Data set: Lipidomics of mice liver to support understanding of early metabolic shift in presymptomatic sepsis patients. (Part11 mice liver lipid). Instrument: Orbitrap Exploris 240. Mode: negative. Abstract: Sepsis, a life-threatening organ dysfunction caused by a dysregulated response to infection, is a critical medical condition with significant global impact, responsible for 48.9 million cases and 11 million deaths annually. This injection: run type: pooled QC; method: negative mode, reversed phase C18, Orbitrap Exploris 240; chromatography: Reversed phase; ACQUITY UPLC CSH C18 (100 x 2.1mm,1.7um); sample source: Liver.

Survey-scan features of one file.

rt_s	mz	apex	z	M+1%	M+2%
318	743.139	9.2e6	1	73	57
318	857.131	2.6e6	1	69	-
318	779.115	2.0e6	1	70	84
318	806.134	1.7e6	1	70	53
318	202.079	1.3e6	1	14	-
318	745.550	9.4e6	1	44	10
318	875.508	5.9e5	1	51	16
319	813.537	9.9e5	1	49	13
320	806.497	1.2e6	1	57	21
320	771.518	7.8e5	1	43	15
322	898.559	1.3e6	1	55	17
322	848.544	5.9e5	1	57	25
325	813.174	1.2e6	1	62	45
331	857.518	2.7e6	1	53	18
333	743.139	1.3e6	1	74	56
333	859.105	1.1e6	1	71	61
340	874.560	7.2e6	1	56	17
340	256.955	1.5e6	-	-	-
340	942.547	8.5e5	1	60	20
340	893.155	6.6e5	1	80	65
341	883.533	2.0e6	1	53	17
342	782.497	3.8e6	1	48	15
342	833.518	8.4e5	1	42	15
343	760.492	1.3e6	1	50	13
348	848.544	6.7e5	1	53	-
350	733.550	5.9e5	1	46	13
352	808.512	5.5e5	1	50	-
354	859.534	6.3e5	1	53	16
358	859.105	1.3e6	1	72	64
358	800.545	1.2e6	1	54	15
358	779.115	7.1e5	1	76	93
358	789.144	1.5e6	1	73	59
358	743.139	1.4e6	1	73	57
358	857.131	1.4e6	1	74	-
360	876.535	5.1e5	1	48	15
361	808.549	4.5e6	1	50	15
362	493.242	1.1e6	-	-	-
363	210.950	1.7e6	-	-	-
363	299.002	7.3e5	-	-	-
364	786.507	5.6e6	1	47	13
364	221.025	8.6e5	1	9	-
364	346.018	5.3e5	-	-	-
364	854.495	5.2e5	1	54	13
364	850.560	8.5e6	1	53	18
364	729.177	7.5e6	1	63	51
364	206.973	5.3e6	1	6	-
364	824.544	1.5e6	1	47	16
364	797.165	1.2e6	1	60	46
364	521.082	1.1e6	1	39	29
364	918.547	9.0e5	1	53	21
364	980.517	5.5e5	-	-	-
364	845.146	5.4e5	1	69	57
365	611.133	7.5e5	1	58	38
365	249.978	6.8e5	-	-	-
365	235.926	5.4e5	-	-	-
366	202.079	1.7e6	1	12	-
367	966.103	4.4e6	1	80	103
367	976.132	3.2e6	1	90	75
367	958.072	3.0e6	1	63	48
367	956.074	2.3e6	1	70	-
368	736.492	2.9e6	1	42	13
368	945.203	6.4e5	1	83	-
369	877.215	1.3e7	1	76	73
369	239.060	7.8e6	-	-	-
369	223.028	3.7e6	-	-	-
369	313.078	3.6e6	1	20	12
369	894.205	1.0e6	1	76	81
369	745.502	1.0e6	1	44	13
369	240.058	1.0e6	1	13	7
369	241.056	7.7e5	-	-	-
369	997.161	6.4e5	1	100	86
369	224.027	5.2e5	-	-	-
369	903.211	5.0e5	1	90	63
369	947.178	1.5e7	1	83	72
369	867.186	2.8e6	1	72	100
371	834.565	3.3e6	1	52	17
377	799.143	2.4e6	1	69	58
377	746.168	1.3e6	1	69	50
377	818.066	1.1e6	1	62	75
377	797.165	4.2e6	1	68	-
377	202.079	1.5e6	1	12	-
378	729.177	1.6e7	1	67	52
378	593.122	7.1e6	1	57	40
378	719.149	3.6e6	1	67	83
379	683.172	3.0e6	1	69	54
379	521.082	6.0e5	1	53	36
379	826.560	1.2e7	1	49	16
379	858.565	2.3e6	1	55	17
379	894.547	1.2e6	1	54	19
380	956.517	7.3e5	1	50	22
380	817.157	5.7e5	1	70	58
381	843.540	6.2e5	1	55	16
383	712.492	5.0e5	1	45	13
390	762.507	5.6e6	1	46	13
390	821.064	1.1e6	1	68	-
390	808.036	8.2e5	1	61	91
390	830.494	6.0e5	1	57	22
391	818.066	2.4e6	1	75	90
391	736.492	9.0e5	1	48	12
391	849.123	5.1e5	1	63	60
